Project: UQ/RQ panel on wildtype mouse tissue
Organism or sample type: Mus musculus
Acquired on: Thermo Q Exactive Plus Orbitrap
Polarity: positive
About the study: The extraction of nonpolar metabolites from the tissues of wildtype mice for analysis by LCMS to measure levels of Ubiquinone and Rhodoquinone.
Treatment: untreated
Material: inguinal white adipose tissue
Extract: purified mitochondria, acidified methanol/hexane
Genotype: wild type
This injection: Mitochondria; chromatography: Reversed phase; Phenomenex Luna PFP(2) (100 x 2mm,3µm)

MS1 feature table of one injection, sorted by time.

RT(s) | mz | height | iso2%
316 | 622.6 | 1.7e4 | -
316 | 694.7 | 1.7e4 | -
316 | 636.6 | 6.6e4 | -
316 | 980.3 | 6.2e4 | -
316 | 620.6 | 3.1e4 | -
316 | 696.7 | 2.8e4 | -
316 | 645.6 | 2.4e4 | -
316 | 676.7 | 1.8e4 | -
316 | 978.8 | 1.6e4 | -
316 | 991.7 | 1.5e4 | -
316 | 671.6 | 1.5e4 | -
316 | 729.6 | 1.4e4 | -
317 | 633.6 | 7.0e4 | -
317 | 655.6 | 7.0e4 | -
317 | 678.7 | 6.9e4 | -
317 | 702.7 | 3.0e4 | -
317 | 752.7 | 2.1e4 | -
317 | 717.6 | 2.0e4 | -
317 | 848.3 | 1.9e4 | -
317 | 850.3 | 1.6e4 | -
317 | 754.6 | 1.4e4 | -
317 | 657.6 | 1.4e4 | -
318 | 875.8 | 7.8e4 | -
318 | 703.4 | 7.3e4 | -
318 | 766.5 | 4.2e4 | -
318 | 618.6 | 3.8e4 | -
318 | 613.6 | 3.6e4 | -
318 | 938.3 | 3.2e4 | -
318 | 740.7 | 1.5e4 | -
318 | 613.5 | 1.5e4 | -
318 | 695.6 | 1.4e4 | -
318 | 734.7 | 2.8e4 | -
318 | 797.7 | 2.1e4 | -
318 | 725.7 | 1.7e4 | -
319 | 952.8 | 7.5e4 | -
319 | 822.7 | 6.4e4 | -
319 | 788.7 | 6.3e4 | -
319 | 720.7 | 3.6e4 | -
319 | 762.7 | 3.6e4 | -
319 | 803.7 | 3.3e4 | -
319 | 758.6 | 1.9e4 | -
319 | 700.5 | 1.7e4 | -
319 | 729.6 | 1.6e4 | -
319 | 756.7 | 1.5e4 | -
319 | 985.7 | 1.4e4 | -
319 | 821.7 | 5.0e4 | -
319 | 835.6 | 3.7e4 | -
319 | 818.7 | 2.4e4 | -
319 | 776.7 | 2.1e4 | -
319 | 804.3 | 1.8e4 | -
319 | 805.3 | 1.7e4 | -
319 | 722.7 | 1.7e4 | -
320 | 738.6 | 2.5e4 | -
320 | 739.7 | 2.3e4 | -
321 | 705.1 | 8.3e4 | -
321 | 706.1 | 6.2e4 | -
321 | 707.1 | 5.8e4 | 21
321 | 628.5 | 4.9e4 | -
321 | 757.6 | 2.3e4 | -
321 | 696.6 | 1.9e4 | -
321 | 711.6 | 1.4e4 | -
321 | 715.6 | 1.6e4 | -
321 | 741.6 | 1.5e4 | -
322 | 832.7 | 7.9e4 | -
322 | 631.5 | 6.9e4 | -
322 | 600.5 | 6.0e4 | -
322 | 613.5 | 4.4e4 | -
322 | 960.8 | 2.8e4 | -
322 | 667.7 | 1.9e4 | -
322 | 777.7 | 1.8e4 | -
323 | 806.7 | 8.6e4 | -
323 | 771.7 | 5.1e4 | -
323 | 688.5 | 3.3e4 | -
323 | 716.5 | 3.2e4 | -
323 | 780.7 | 3.1e4 | -
323 | 811.7 | 2.9e4 | -
323 | 722.7 | 2.0e4 | -
323 | 743.6 | 2.0e4 | -
323 | 629.5 | 1.8e4 | -
323 | 726.6 | 9.3e4 | 17
323 | 817.7 | 4.3e4 | -
323 | 641.5 | 3.2e4 | -
323 | 710.6 | 2.7e4 | -
323 | 967.8 | 2.2e4 | -
324 | 613.5 | 6.5e4 | -
324 | 614.5 | 5.9e4 | -
324 | 632.6 | 4.0e4 | -
324 | 812.7 | 3.9e4 | -
324 | 666.7 | 3.9e4 | -
324 | 766.7 | 1.4e4 | -
325 | 734.7 | 2.4e4 | -
325 | 755.6 | 2.2e4 | -
325 | 658.6 | 2.0e4 | -
325 | 668.6 | 1.9e4 | -
325 | 985.8 | 1.5e4 | -
325 | 760.7 | 1.4e4 | -
326 | 651.6 | 4.4e4 | -
326 | 697.6 | 2.4e4 | -
326 | 643.5 | 1.8e4 | -
326 | 994.8 | 5.0e4 | -
